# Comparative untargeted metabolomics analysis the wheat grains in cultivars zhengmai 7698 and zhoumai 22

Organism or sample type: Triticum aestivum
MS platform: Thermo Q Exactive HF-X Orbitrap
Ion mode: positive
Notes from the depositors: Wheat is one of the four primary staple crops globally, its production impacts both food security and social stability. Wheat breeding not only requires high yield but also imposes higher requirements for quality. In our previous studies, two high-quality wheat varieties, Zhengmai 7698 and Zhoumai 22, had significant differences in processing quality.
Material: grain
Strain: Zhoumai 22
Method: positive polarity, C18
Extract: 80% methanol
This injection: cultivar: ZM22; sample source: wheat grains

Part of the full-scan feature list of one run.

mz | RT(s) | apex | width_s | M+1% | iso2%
563.6608 | 595 | 8.4e6 | 3 | - | -
467.2764 | 595 | 8.4e6 | 5 | - | -
143.1260 | 595 | 5.5e6 | 4 | - | -
873.5422 | 596 | 5.1e6 | 4 | - | -
321.2383 | 596 | 5.0e6 | 9 | - | -
304.2048 | 596 | 1.8e7 | 4 | - | -
171.1573 | 596 | 9.8e6 | 10 | - | -
633.1499 | 596 | 9.6e6 | 7 | - | -
283.3057 | 596 | 9.2e6 | 3 | - | -
430.9135 | 596 | 8.8e6 | 5 | - | -
265.2361 | 596 | 7.6e6 | 2 | - | -
632.5281 | 596 | 4.9e6 | 4 | - | -
502.2056 | 596 | 4.3e6 | 4 | - | -
373.2514 | 596 | 1.1e7 | 7 | - | -
352.2519 | 596 | 1.1e7 | 5 | - | -
588.5431 | 596 | 8.8e6 | 12 | - | -
320.2259 | 596 | 8.7e6 | 10 | - | -
440.2362 | 596 | 5.6e6 | 2 | - | -
282.3341 | 597 | 2.0e7 | 3 | - | -
305.2901 | 597 | 1.0e7 | 3 | - | -
928.7746 | 597 | 7.5e6 | 3 | - | -
563.6158 | 597 | 7.4e6 | 2 | - | -
563.6312 | 597 | 6.1e6 | 3 | - | -
502.2899 | 597 | 5.5e6 | 8 | - | -
498.9007 | 597 | 4.3e6 | 4 | - | -
424.8962 | 597 | 4.2e6 | 3 | - | -
220.9345 | 597 | 3.9e6 | 4 | - | -
434.2188 | 597 | 1.1e7 | 11 | - | -
597.2376 | 597 | 7.3e6 | 4 | - | -
304.3227 | 598 | 1.8e7 | 3 | - | -
283.3734 | 598 | 7.2e6 | 5 | - | -
282.2394 | 598 | 2.9e7 | 4 | 19 | -
304.3545 | 598 | 2.5e7 | 8 | - | -
304.3102 | 598 | 1.6e7 | 4 | - | -
282.3230 | 598 | 1.5e7 | 4 | - | -
303.9315 | 599 | 1.7e7 | 3 | - | -
304.5346 | 599 | 7.5e6 | 4 | - | -
382.2795 | 599 | 7.4e6 | 7 | - | -
378.2970 | 599 | 5.0e6 | 6 | - | -
304.2990 | 599 | 2.9e7 | 4 | 21 | -
282.3132 | 599 | 2.7e7 | 4 | 20 | -
303.9822 | 599 | 6.5e6 | 4 | - | -
457.3495 | 599 | 6.0e6 | 24 | - | -
881.7376 | 599 | 1.1e7 | 4 | 66 | -
304.3648 | 600 | 1.2e7 | 3 | - | -
331.2607 | 600 | 1.1e7 | 6 | - | -
282.2229 | 600 | 7.5e6 | 3 | - | -
282.3850 | 600 | 4.8e6 | 4 | - | -
282.1754 | 600 | 4.0e6 | 3 | - | -
304.2113 | 601 | 1.3e7 | 3 | - | -
282.2348 | 601 | 1.2e7 | 3 | - | -
584.4885 | 601 | 7.0e6 | 4 | - | -
245.2265 | 601 | 5.3e6 | 6 | - | -
282.2042 | 601 | 4.8e6 | 4 | - | -
606.4830 | 601 | 1.6e7 | 7 | 42 | -
281.2475 | 601 | 7.6e6 | 4 | - | -
817.5424 | 601 | 6.5e6 | 10 | - | -
304.1779 | 601 | 6.2e6 | 5 | - | -
413.3235 | 601 | 4.4e6 | 25 | - | -
1299.8664 | 601 | 4.0e6 | 3 | - | -
303.2181 | 601 | 3.9e6 | 6 | - | -
929.6547 | 602 | 2.2e7 | 5 | 47 | 13
621.4161 | 602 | 2.2e7 | 6 | 39 | -
337.2050 | 602 | 1.9e7 | 6 | 19 | -
263.2370 | 602 | 1.6e7 | 7 | 27 | -
693.3241 | 602 | 1.2e7 | 6 | 59 | -
278.2454 | 602 | 6.8e6 | 19 | - | -
866.6680 | 602 | 6.8e6 | 14 | 54 | -
519.3248 | 602 | 6.6e6 | 16 | - | -
629.5106 | 602 | 5.2e6 | 11 | - | -
1231.8782 | 602 | 5.2e6 | 4 | 102 | -
379.3356 | 602 | 5.0e6 | 3 | - | -
369.2974 | 602 | 5.0e6 | 13 | - | -
363.2871 | 602 | 4.8e6 | 9 | - | -
335.1666 | 602 | 3.9e6 | 6 | - | -
770.5016 | 602 | 3.9e6 | 5 | - | -
695.4205 | 603 | 2.7e7 | 7 | 50 | 11
335.2430 | 603 | 2.4e7 | 6 | 32 | 15
605.4522 | 603 | 1.7e7 | 5 | 42 | -
592.4985 | 603 | 7.2e6 | 7 | - | -
923.6380 | 603 | 6.6e6 | 5 | 56 | -
337.1669 | 603 | 6.6e6 | 6 | - | -
487.2971 | 603 | 6.3e6 | 5 | - | -
997.6428 | 603 | 6.2e6 | 6 | 68 | -
689.4033 | 603 | 4.9e6 | 7 | 49 | -
746.5663 | 603 | 4.2e6 | 9 | - | -
367.2695 | 603 | 8.5e6 | 6 | - | -
745.4761 | 603 | 4.9e6 | 8 | - | -
991.6285 | 603 | 3.8e6 | 6 | - | -
339.2892 | 604 | 2.7e7 | 5 | 25 | -
531.2607 | 604 | 2.6e7 | 5 | 29 | -
357.2997 | 604 | 2.2e7 | 5 | 28 | -
509.2788 | 604 | 1.9e7 | 6 | 38 | -
681.5045 | 604 | 1.4e7 | 4 | 44 | -
675.4866 | 604 | 1.3e7 | 4 | 41 | -
679.4751 | 604 | 1.2e7 | 8 | 45 | -
1106.7726 | 604 | 8.3e6 | 7 | 64 | -
660.5529 | 604 | 8.0e6 | 4 | - | -
303.2487 | 604 | 7.7e6 | 22 | - | -
341.1852 | 604 | 7.0e6 | 7 | - | -
647.5583 | 604 | 6.5e6 | 16 | - | -
1108.7855 | 604 | 6.4e6 | 7 | 62 | -
703.4747 | 604 | 4.8e6 | 5 | - | -
447.2690 | 604 | 1.0e7 | 5 | - | -
542.3217 | 604 | 7.9e6 | 28 | 45 | -
1110.8024 | 604 | 5.2e6 | 6 | 51 | -
437.1929 | 604 | 5.2e6 | 21 | - | -
650.4387 | 604 | 4.5e6 | 5 | - | -
391.3182 | 604 | 4.2e6 | 6 | - | -
831.3963 | 604 | 3.9e6 | 5 | - | -
409.2710 | 605 | 1.8e7 | 4 | 24 | -
387.1813 | 605 | 1.5e7 | 8 | 22 | -
304.2443 | 605 | 1.4e7 | 2 | - | -
429.2972 | 605 | 7.9e6 | 5 | 35 | -
435.3230 | 605 | 7.5e6 | 7 | - | -
687.4794 | 605 | 7.3e6 | 6 | 48 | -
485.3604 | 605 | 6.1e6 | 5 | 37 | -
763.4078 | 605 | 4.8e6 | 8 | 41 | -
455.1691 | 605 | 6.8e6 | 5 | - | -
437.3596 | 605 | 6.2e6 | 7 | - | -
539.5418 | 605 | 5.8e6 | 16 | - | -
227.1156 | 605 | 4.9e6 | 17 | - | -
573.5332 | 605 | 4.0e6 | 4 | 45 | -
532.3370 | 606 | 1.6e7 | 6 | - | -
510.3552 | 606 | 1.2e7 | 7 | 29 | -
441.2522 | 606 | 9.0e6 | 5 | - | -
529.1730 | 606 | 6.4e6 | 6 | 30 | -
597.1606 | 606 | 5.6e6 | 5 | - | -
523.1560 | 607 | 6.7e6 | 5 | - | -
410.7617 | 607 | 6.1e6 | 14 | - | -
185.1148 | 607 | 5.8e6 | 97 | - | -
665.1485 | 607 | 4.8e6 | 6 | - | -
366.3728 | 607 | 4.5e6 | 9 | - | -
445.2917 | 607 | 4.3e6 | 6 | - | -
367.2816 | 607 | 7.0e6 | 6 | 23 | -
671.4847 | 607 | 6.5e6 | 8 | - | -
451.3180 | 607 | 6.4e6 | 6 | 29 | -
388.3546 | 608 | 1.2e7 | 8 | 24 | -
353.2452 | 608 | 4.4e6 | 5 | - | -
570.3525 | 608 | 1.2e7 | 7 | 35 | -
874.5518 | 608 | 8.4e6 | 21 | 45 | -
548.3709 | 608 | 8.1e6 | 7 | 35 | -
873.5419 | 608 | 7.1e6 | 18 | - | -
401.3021 | 608 | 6.8e6 | 12 | - | -
197.0785 | 608 | 5.9e6 | 101 | - | -
533.3406 | 608 | 4.7e6 | 8 | - | -
399.3077 | 608 | 4.5e6 | 41 | - | -
408.3080 | 609 | 7.0e6 | 5 | - | -
587.4284 | 609 | 5.0e6 | 8 | 39 | -
227.1253 | 609 | 4.9e6 | 45 | - | -
509.3446 | 610 | 6.4e6 | 6 | - | -
250.1777 | 610 | 5.8e6 | 5 | - | -
872.5381 | 610 | 1.4e7 | 20 | - | -
425.3773 | 610 | 4.3e6 | 6 | - | -
135.0327 | 611 | 5.4e6 | 27 | - | -
313.2112 | 611 | 4.8e6 | 6 | - | -
504.3057 | 611 | 1.4e7 | 5 | 29 | -
392.3130 | 611 | 8.8e6 | 5 | 23 | -
482.3234 | 611 | 8.1e6 | 5 | 27 | -
1096.0447 | 611 | 5.0e6 | 11 | - | -
526.2881 | 611 | 4.8e6 | 5 | - | -
443.3339 | 611 | 4.4e6 | 90 | - | -
167.0227 | 611 | 4.3e6 | 26 | - | -
643.2823 | 611 | 3.8e6 | 6 | - | -
371.2941 | 612 | 8.3e6 | 5 | 25 | -
497.3232 | 612 | 6.6e6 | 7 | 35 | -
305.2445 | 612 | 5.2e6 | 5 | - | -
838.6365 | 612 | 3.9e6 | 20 | - | -
291.2680 | 613 | 1.6e7 | 10 | 24 | -
445.2710 | 613 | 2.0e7 | 5 | 31 | -
959.5693 | 613 | 1.8e7 | 8 | 52 | 19
573.1465 | 613 | 1.2e7 | 6 | 48 | 36
385.2257 | 613 | 5.3e6 | 5 | - | -
801.5471 | 613 | 5.2e6 | 9 | - | -
543.3499 | 613 | 4.6e6 | 5 | - | -
481.2302 | 613 | 4.1e6 | 6 | - | -
392.2465 | 613 | 3.8e6 | 9 | - | -
288.9218 | 614 | 1.8e7 | 15 | - | -
498.9010 | 614 | 8.7e6 | 14 | - | -
459.2477 | 614 | 6.7e6 | 8 | - | -
634.8754 | 614 | 5.9e6 | 13 | - | -
282.2718 | 614 | 4.0e6 | 2 | - | -
220.9345 | 614 | 1.0e7 | 16 | - | -
294.9388 | 614 | 7.1e6 | 16 | - | -
409.2711 | 614 | 6.5e6 | 5 | 27 | -
181.0383 | 615 | 8.2e6 | 27 | - | -
424.8965 | 615 | 5.5e6 | 14 | - | -
351.2867 | 615 | 5.0e6 | 5 | - | -
430.9136 | 615 | 1.8e7 | 14 | 9 | -
481.3291 | 615 | 8.7e6 | 5 | 23 | -
397.3827 | 615 | 5.1e6 | 8 | 34 | -
463.3182 | 615 | 4.8e6 | 11 | - | -
362.9260 | 616 | 1.2e7 | 15 | - | -
356.9092 | 616 | 4.5e6 | 15 | - | -
876.5693 | 617 | 1.4e7 | 22 | 52 | -
566.8879 | 617 | 7.0e6 | 14 | - | -
421.3283 | 617 | 5.9e6 | 6 | - | -
495.3652 | 618 | 7.2e6 | 6 | 29 | -
467.3130 | 618 | 2.0e7 | 6 | 31 | -
405.2973 | 618 | 1.6e7 | 5 | 24 | -
